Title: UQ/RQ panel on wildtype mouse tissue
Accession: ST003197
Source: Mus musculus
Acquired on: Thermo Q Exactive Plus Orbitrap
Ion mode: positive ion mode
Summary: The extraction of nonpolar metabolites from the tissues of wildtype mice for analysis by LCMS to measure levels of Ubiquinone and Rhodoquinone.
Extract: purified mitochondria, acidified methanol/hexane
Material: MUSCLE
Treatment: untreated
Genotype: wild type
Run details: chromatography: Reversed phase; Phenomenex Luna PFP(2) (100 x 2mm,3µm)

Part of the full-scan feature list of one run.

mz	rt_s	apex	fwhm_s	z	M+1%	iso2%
707.488	487	1.3e4	6	-	-	-
610.616	487	4.9e4	97	-	-	-
673.537	487	1.6e4	2	-	-	-
910.700	487	1.4e4	3	-	-	-
818.834	487	1.8e4	10	-	-	-
899.746	488	1.5e4	4	-	-	-
612.505	488	1.4e4	9	-	-	-
880.627	488	1.3e4	2	-	-	-
792.594	488	2.3e4	2	1	71	-
883.676	488	2.2e4	4	-	-	-
868.695	488	1.8e4	8	-	-	-
910.672	488	1.7e4	2	-	-	-
886.700	488	1.5e4	3	-	-	-
774.586	488	1.5e4	20	-	-	-
647.462	488	1.3e4	2	-	-	-
633.457	488	1.3e4	3	-	-	-
811.572	488	1.2e4	2	-	-	-
717.554	488	1.4e4	51	-	-	-
656.521	488	1.3e4	3	-	-	-
746.561	488	1.3e4	5	-	-	-
700.557	488	1.6e4	14	-	-	-
656.528	488	1.5e4	15	-	-	-
777.580	488	1.3e4	6	-	-	-
749.551	488	1.4e4	3	-	-	-
726.461	488	2.2e4	2	-	-	-
823.796	488	2.0e4	7	-	-	-
732.551	488	1.9e4	3	-	-	-
721.495	488	1.3e4	2	-	-	-
645.510	489	1.9e4	2	-	-	-
907.880	489	2.4e4	2	-	-	-
894.693	489	1.8e4	1	-	-	-
702.524	489	1.7e4	1	-	-	-
682.485	489	2.0e4	8	-	-	-
935.829	489	1.9e4	1	-	-	-
935.841	489	2.0e4	2	-	-	-
669.421	489	1.9e4	1	-	-	-
865.665	489	1.2e4	5	-	-	-
949.283	489	3.0e4	12	-	-	-
909.800	489	2.1e4	2	-	-	-
746.553	489	1.5e4	3	-	-	-
857.659	489	1.2e4	7	-	-	-
661.501	489	2.3e4	2	-	-	-
958.883	489	1.3e4	10	1	62	-
814.643	489	1.3e4	6	-	-	-
710.514	489	2.1e4	2	-	-	-
776.578	489	1.5e4	21	-	-	-
967.718	489	1.3e4	1	-	-	-
951.785	490	3.9e4	10	1	65	-
923.752	490	3.9e4	6	1	52	-
885.689	490	2.6e4	5	-	-	-
883.666	490	2.5e4	5	-	-	-
891.683	490	2.4e4	6	-	-	-
649.442	490	2.0e4	8	-	-	-
907.852	490	1.9e4	1	-	-	-
707.493	490	1.8e4	3	-	-	-
748.550	490	1.8e4	7	-	-	-
872.730	490	1.7e4	3	-	-	-
842.678	490	1.2e4	1	-	-	-
632.561	490	1.2e4	3	-	-	-
948.283	490	3.2e4	13	-	-	-
773.434	490	2.5e4	10	-	-	-
796.527	490	2.1e4	24	-	-	-
732.557	490	1.7e4	2	-	-	-
927.186	490	3.7e4	10	1	86	96
753.516	490	1.9e4	5	-	-	-
858.666	490	1.6e4	7	-	-	-
905.675	490	1.3e4	1	-	-	-
937.699	490	1.6e4	2	-	-	-
960.269	490	1.3e4	8	-	-	-
950.281	490	2.5e4	6	1	61	-
629.505	490	1.9e4	2	-	-	-
788.889	490	1.6e4	2	-	-	-
744.579	490	1.7e4	11	-	-	-
619.427	490	1.5e4	1	-	-	-
953.790	490	1.4e4	2	-	-	-
930.858	491	3.3e4	10	1	70	-
907.639	491	1.9e4	10	-	-	-
912.715	491	1.8e4	3	-	-	-
933.870	491	1.5e4	9	-	-	-
957.273	491	2.3e4	14	-	-	-
726.454	491	2.1e4	10	-	-	-
661.506	491	1.9e4	3	-	-	-
936.842	491	1.6e4	1	-	-	-
880.626	491	1.4e4	1	-	-	-
600.471	491	3.9e4	228	1	58	-
892.689	491	1.8e4	5	-	-	-
647.460	491	1.5e4	6	-	-	-
791.557	491	1.5e4	4	-	-	-
881.637	491	1.2e4	2	-	-	-
879.611	491	2.2e4	4	-	-	-
727.455	491	1.7e4	1	-	-	-
935.824	491	3.0e4	4	1	66	-
958.273	491	2.3e4	13	-	-	-
950.282	492	2.6e4	7	-	-	-
915.699	492	1.3e4	6	-	-	-
967.728	492	1.3e4	1	-	-	-
659.513	492	1.7e4	11	-	-	-
690.525	492	1.7e4	18	-	-	-
693.472	492	1.3e4	1	-	-	-
880.624	492	1.5e4	2	-	-	-
706.505	492	1.5e4	12	-	-	-
959.268	492	1.9e4	12	-	-	-
751.538	492	1.5e4	2	-	-	-
885.702	492	1.9e4	1	-	-	-
937.722	492	1.7e4	1	-	-	-
633.458	492	1.3e4	2	-	-	-
717.552	492	1.3e4	6	-	-	-
792.594	493	2.2e4	9	-	-	-
677.475	493	1.9e4	2	-	-	-
907.878	493	2.2e4	2	-	-	-
731.488	493	2.1e4	10	-	-	-
601.477	493	1.4e4	2	-	-	-
777.583	493	1.3e4	4	-	-	-
932.869	493	2.9e4	16	1	67	-
762.559	493	1.9e4	77	-	-	-
879.809	493	1.4e4	27	-	-	-
749.541	493	1.3e4	4	-	-	-
773.446	493	2.8e4	1	-	-	-
748.558	493	2.1e4	2	-	-	-
936.830	493	1.9e4	4	-	-	-
673.537	493	1.8e4	1	-	-	-
693.472	493	1.6e4	3	-	-	-
622.441	493	1.3e4	1	-	-	-
753.505	494	1.7e4	2	-	-	-
649.440	494	1.7e4	2	-	-	-
717.563	494	1.4e4	2	-	-	-
702.537	494	2.0e4	7	-	-	-
907.849	494	1.8e4	7	-	-	-
924.748	494	1.8e4	1	-	-	-
777.578	494	1.4e4	3	-	-	-
721.499	494	1.4e4	10	-	-	-
968.744	494	1.8e4	5	-	-	-
911.686	495	2.8e4	2	-	-	-
656.525	495	1.7e4	6	-	-	-
669.425	495	2.4e4	16	-	-	-
886.703	495	1.9e4	2	-	-	-
836.583	495	1.7e4	16	-	-	-
645.501	495	1.7e4	2	1	34	-
649.437	495	1.6e4	1	-	-	-
673.526	495	1.6e4	3	-	-	-
643.520	495	1.5e4	5	-	-	-
841.679	495	1.4e4	4	1	73	81
941.720	495	1.4e4	7	-	-	-
793.595	495	1.9e4	5	-	-	-
814.642	495	1.4e4	10	-	-	-
773.436	495	2.8e4	8	-	-	-
713.441	495	1.9e4	9	-	-	-
788.610	495	1.9e4	15	-	-	-
952.781	495	1.7e4	2	-	-	-
892.690	495	1.5e4	4	-	-	-
880.613	495	1.5e4	2	-	-	-
705.525	495	1.3e4	1	-	-	-
679.483	495	3.8e4	140	-	-	-
879.621	495	2.7e4	2	-	-	-
917.702	495	2.4e4	24	-	-	-
810.551	495	2.3e4	27	1	65	-
907.876	495	2.3e4	2	-	-	-
753.515	495	2.0e4	8	-	-	-
928.745	495	1.7e4	2	-	-	-
666.464	495	1.6e4	61	-	-	-
733.544	495	1.4e4	82	-	-	-
994.762	495	1.4e4	12	-	-	-
738.543	495	1.4e4	9	-	-	-
674.509	495	1.3e4	9	-	-	-
638.616	496	3.4e4	52	1	39	-
732.556	496	2.4e4	11	-	-	-
911.714	496	2.1e4	4	-	-	-
746.557	496	1.5e4	9	-	-	-
816.641	496	1.3e4	3	-	-	-
619.429	496	1.3e4	1	-	-	-
710.508	496	2.1e4	9	-	-	-
629.503	496	1.6e4	13	-	-	-
771.621	496	1.2e4	2	-	-	-
605.419	496	1.9e4	17	-	-	-
645.507	496	1.8e4	3	-	-	-
880.630	496	1.6e4	3	-	-	-
612.505	496	1.2e4	9	-	-	-
905.853	496	4.7e4	8	-	-	-
661.510	496	1.9e4	1	-	-	-
682.483	496	1.7e4	3	-	-	-
661.502	496	2.2e4	25	-	-	-
933.688	496	1.4e4	8	-	-	-
764.558	496	1.2e4	17	-	-	-
867.694	497	2.3e4	2	-	-	-
744.582	497	1.7e4	8	-	-	-
617.477	497	1.3e4	2	-	-	-
885.691	497	2.1e4	4	-	-	-
748.552	497	1.9e4	8	-	-	-
689.528	497	1.8e4	20	-	-	-
912.712	497	1.7e4	7	-	-	-
639.604	497	1.6e4	1	-	-	-
913.723	497	1.7e4	1	-	-	-
633.464	497	1.2e4	1	-	-	-
967.745	497	2.0e4	12	-	-	-
629.495	497	1.6e4	1	-	-	-
677.491	497	1.5e4	1	-	-	-
734.816	497	2.5e4	27	-	-	-
702.522	497	1.8e4	1	-	-	-
733.560	497	1.5e4	1	-	-	-
751.535	498	1.9e4	5	-	-	-
617.469	498	1.4e4	2	-	-	-
693.473	498	1.4e4	3	-	-	-
747.550	498	1.3e4	2	-	-	-
738.548	498	1.3e4	1	-	-	-
817.449	498	2.2e4	17	-	-	-
704.519	498	2.0e4	84	-	-	-
935.861	498	1.4e4	3	-	-	-
968.754	498	1.7e4	2	-	-	-
793.603	498	1.8e4	4	-	-	-
673.540	498	1.6e4	2	-	-	-
835.577	498	1.8e4	7	-	-	-
767.534	498	1.8e4	24	-	-	-
642.371	498	2.6e4	7	-	-	-
751.525	498	1.7e4	2	-	-	-
648.468	498	1.3e4	7	-	-	-
923.751	499	4.3e4	4	1	47	-
917.701	499	3.7e4	4	-	-	-
867.687	499	3.1e4	17	-	-	-
642.368	499	2.9e4	2	-	-	-
911.688	499	2.8e4	3	-	-	-
937.706	499	2.5e4	7	-	-	-
879.610	499	2.2e4	1	-	-	-
913.712	499	2.1e4	5	-	-	-
935.678	499	1.9e4	1	-	-	-
791.557	499	1.8e4	15	-	-	-
863.615	499	1.8e4	9	-	-	-
605.416	499	1.7e4	4	-	-	-
952.782	499	1.5e4	4	-	-	-
887.696	499	1.5e4	2	-	-	-
717.556	499	1.5e4	11	-	-	-
643.526	499	1.5e4	2	-	-	-
872.730	499	1.5e4	4	-	-	-
886.703	499	1.5e4	3	-	-	-
705.513	499	1.5e4	4	-	-	-
841.665	499	1.4e4	1	1	72	-
733.547	499	1.4e4	5	-	-	-
774.459	499	1.4e4	10	-	-	-
639.617	499	1.3e4	2	-	-	-
931.685	499	1.3e4	2	-	-	-
673.529	499	1.7e4	6	-	-	-
639.606	499	1.7e4	2	-	-	-
735.816	499	1.5e4	18	-	-	-
790.584	499	1.2e4	10	-	-	-
867.694	499	3.0e4	2	-	-	-
605.534	499	2.3e4	11	-	-	-
647.470	499	1.3e4	1	-	-	-
700.558	499	1.6e4	3	-	-	-
841.677	499	1.3e4	2	-	-	-
968.747	499	1.8e4	12	1	95	-
879.828	499	1.5e4	1	-	-	-
906.865	500	3.9e4	34	-	-	-
682.486	500	2.1e4	15	-	-	-
751.533	500	1.9e4	2	-	-	-
832.643	500	1.2e4	1	-	-	-
719.541	500	1.2e4	7	-	-	-
702.520	500	1.6e4	1	-	-	-
649.440	500	1.7e4	7	-	-	-
933.692	500	1.6e4	4	-	-	-
937.726	500	1.6e4	2	-	-	-
880.616	500	1.6e4	3	-	-	-
915.704	500	1.4e4	9	-	-	-
935.866	500	1.3e4	2	-	-	-
879.624	500	1.9e4	1	-	-	-
885.681	500	1.9e4	3	-	-	-
601.470	500	1.6e4	3	-	-	-
687.546	501	1.5e4	13	-	-	-
643.516	501	1.6e4	2	-	-	-
911.709	501	1.4e4	1	-	-	-
767.525	501	1.6e4	2	-	-	-
788.608	502	1.9e4	13	-	-	-
879.619	502	2.1e4	2	-	-	-
746.559	502	1.5e4	8	-	-	-
677.473	502	1.4e4	1	-	-	-
710.513	502	1.9e4	3	-	-	-
793.595	502	1.8e4	5	-	-	-
693.473	502	1.5e4	5	-	-	-
659.515	502	1.6e4	2	-	-	-
726.454	502	2.0e4	8	-	-	-
617.470	502	1.8e4	14	-	-	-
817.472	502	1.5e4	2	-	-	-
937.710	503	1.7e4	2	-	-	-
927.774	503	1.7e4	1	-	-	-
928.729	503	1.3e4	1	-	-	-
935.873	503	1.3e4	1	-	-	-
773.447	503	2.3e4	1	-	-	-
751.534	503	1.9e4	3	-	-	-
835.567	503	1.8e4	3	-	-	-
700.562	503	1.4e4	1	-	-	-
819.593	503	1.4e4	5	-	-	-
935.702	503	1.7e4	2	-	-	-
705.511	503	1.5e4	8	-	-	-
901.750	503	1.7e4	5	-	-	-
605.412	504	2.1e4	2	-	-	-
924.760	504	1.9e4	4	-	-	-
905.861	504	1.9e4	2	-	-	-
909.819	504	3.3e4	2	-	-	-
721.502	504	1.4e4	2	-	-	-
790.586	504	1.4e4	19	-	-	-
836.573	504	1.3e4	1	-	-	-
870.711	504	2.3e4	4	-	-	-
907.655	504	2.2e4	11	-	-	-
927.758	504	1.8e4	1	-	-	-
885.676	504	1.6e4	2	-	-	-
918.702	504	1.6e4	10	-	-	-
892.688	504	1.6e4	10	-	-	-
931.680	504	1.3e4	1	-	-	-
938.727	504	1.3e4	7	-	-	-
878.825	504	3.9e4	13	1	62	-
614.489	504	2.9e4	60	-	-	-
907.873	504	2.1e4	23	-	-	-
697.650	504	2.0e4	4	-	-	-
793.607	504	1.8e4	1	-	-	-
841.680	504	1.8e4	1	-	-	-
942.731	504	1.3e4	11	-	-	-
639.617	504	1.3e4	3	-	-	-
748.552	504	2.0e4	22	-	-	-
738.542	504	1.3e4	6	-	-	-
647.461	504	1.3e4	6	-	-	-
648.464	504	1.2e4	5	-	-	-
884.798	505	3.0e4	7	-	-	-
719.543	505	1.3e4	10	-	-	-
721.497	505	1.4e4	18	-	-	-
642.375	505	2.6e4	2	-	-	-
937.708	505	2.1e4	3	-	-	-
792.592	505	2.1e4	4	-	-	-
879.635	505	2.0e4	3	-	-	-
649.440	505	1.9e4	3	-	-	-
943.720	505	1.9e4	11	-	-	-
901.754	505	1.6e4	3	-	-	-
945.723	505	1.3e4	4	-	-	-
607.387	505	1.3e4	1	-	-	-
787.605	505	1.2e4	1	-	-	-
935.878	505	1.2e4	1	-	-	-
690.527	505	2.0e4	6	-	-	-
744.581	505	1.8e4	25	-	-	-
601.464	505	1.8e4	3	-	-	-
933.695	505	1.8e4	7	-	-	-
927.766	505	1.6e4	2	-	-	-
700.559	505	1.5e4	3	-	-	-
749.540	505	1.4e4	3	-	-	-
776.583	505	1.4e4	6	-	-	-
661.498	505	1.8e4	2	-	-	-
941.724	505	2.2e4	10	-	-	-
732.557	505	2.1e4	4	-	-	-
751.530	505	1.9e4	7	-	-	-
645.506	505	2.1e4	17	-	-	-
686.428	506	3.8e4	135	-	-	-
934.883	506	2.6e4	21	-	-	-
792.583	506	1.9e4	2	-	-	-
673.537	506	1.7e4	4	-	-	-
885.690	506	1.6e4	1	-	-	-
735.530	506	1.4e4	3	-	-	-
960.910	506	1.3e4	1	-	-	-
612.504	506	1.3e4	15	-	-	-
633.454	506	1.3e4	12	-	-	-
900.756	506	4.1e4	9	-	-	-
642.370	506	3.2e4	3	-	-	-
935.712	506	2.3e4	8	-	-	-
730.423	506	2.0e4	6	-	-	-
886.698	506	1.9e4	6	-	-	-
909.676	506	1.8e4	2	1	80	-
817.469	506	1.7e4	2	-	-	-
939.725	506	1.4e4	8	-	-	-
908.681	506	1.3e4	5	-	-	-
946.721	506	1.3e4	5	-	-	-
865.669	506	1.3e4	2	-	-	-
733.545	506	1.2e4	2	-	-	-
702.519	506	1.7e4	2	-	-	-
601.470	506	1.9e4	9	-	-	-
777.580	506	1.4e4	9	-	-	-
707.480	506	1.3e4	1	-	-	-
690.521	506	1.2e4	2	-	-	-
726.450	507	1.9e4	1	-	-	-
935.889	507	1.4e4	2	-	-	-
909.802	507	1.9e4	2	-	-	-
884.769	507	2.5e4	1	-	-	-
835.570	507	1.7e4	2	-	-	-
629.501	507	1.7e4	1	-	-	-
793.591	507	1.6e4	3	-	-	-
841.662	507	1.2e4	3	-	-	-
907.672	507	2.2e4	5	-	-	-
913.725	507	1.8e4	3	-	-	-
792.602	507	1.7e4	1	-	-	-
868.696	507	1.7e4	7	-	-	-
767.529	507	1.6e4	7	-	-	-
706.511	507	1.3e4	9	-	-	-
638.604	507	2.8e4	2	1	58	-
649.449	507	1.5e4	2	-	-	-
934.882	507	2.7e4	24	-	-	-
700.557	508	1.6e4	6	-	-	-
901.759	508	1.3e4	1	-	-	-
927.755	508	1.3e4	2	-	-	-
885.679	508	1.7e4	2	-	-	-
775.580	508	1.3e4	16	-	-	-
774.579	508	1.3e4	2	-	-	-
880.626	508	1.6e4	5	-	-	-
935.896	508	1.6e4	2	-	-	-
673.540	508	1.7e4	2	-	-	-
835.571	508	1.6e4	3	-	-	-
738.547	508	1.4e4	2	-	-	-
